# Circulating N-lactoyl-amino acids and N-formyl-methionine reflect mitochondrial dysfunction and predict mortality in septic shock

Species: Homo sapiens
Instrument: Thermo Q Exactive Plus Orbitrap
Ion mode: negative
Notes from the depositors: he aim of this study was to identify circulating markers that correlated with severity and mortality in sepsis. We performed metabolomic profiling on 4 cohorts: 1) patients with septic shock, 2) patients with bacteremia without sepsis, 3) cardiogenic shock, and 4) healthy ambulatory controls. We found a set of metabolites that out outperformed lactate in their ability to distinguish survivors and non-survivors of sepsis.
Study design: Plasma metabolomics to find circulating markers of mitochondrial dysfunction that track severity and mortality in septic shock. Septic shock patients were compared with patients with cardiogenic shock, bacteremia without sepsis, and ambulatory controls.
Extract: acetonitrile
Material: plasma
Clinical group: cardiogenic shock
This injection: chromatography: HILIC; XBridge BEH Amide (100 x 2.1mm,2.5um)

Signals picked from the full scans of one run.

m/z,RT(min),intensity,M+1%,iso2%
164.035,1.51,6.5e5,-,-
431.208,1.51,5.8e5,-,-
162.020,1.51,5.7e5,-,-
499.234,1.51,5.6e5,27,-
424.198,1.51,4.9e5,-,-
331.122,1.51,4.6e5,-,-
243.197,1.51,3.8e5,-,-
892.607,1.51,3.7e5,72,-
331.192,1.51,3.5e5,-,-
188.002,1.51,2.3e5,-,-
245.093,1.51,2.2e5,-,-
368.119,1.51,2.1e5,-,-
286.072,1.51,1.9e5,-,-
359.114,1.51,1.7e5,-,-
240.993,1.51,1.5e5,-,-
851.594,1.51,1.1e5,-,-
385.169,1.51,9.7e4,-,-
99.008,1.51,7.8e4,-,-
239.165,1.53,1.0e6,-,-
181.992,1.53,6.7e5,-,-
192.981,1.53,5.5e5,-,-
823.561,1.53,5.0e5,38,-
180.067,1.53,4.4e5,-,-
219.114,1.53,4.4e5,-,-
135.056,1.53,4.3e5,-,-
236.105,1.53,3.8e5,-,-
173.072,1.53,3.5e5,-,-
838.560,1.53,3.5e5,-,-
200.039,1.53,3.2e5,-,-
191.108,1.53,3.1e5,-,-
147.118,1.53,3.0e5,-,-
825.576,1.53,2.7e5,-,-
987.574,1.53,2.4e5,-,-
445.332,1.53,2.3e5,-,-
204.981,1.53,1.7e5,-,-
309.171,1.53,1.7e5,-,-
404.208,1.53,1.7e5,-,-
178.051,1.53,1.5e5,-,-
447.287,1.53,1.2e5,-,-
762.508,1.55,7.3e5,39,-
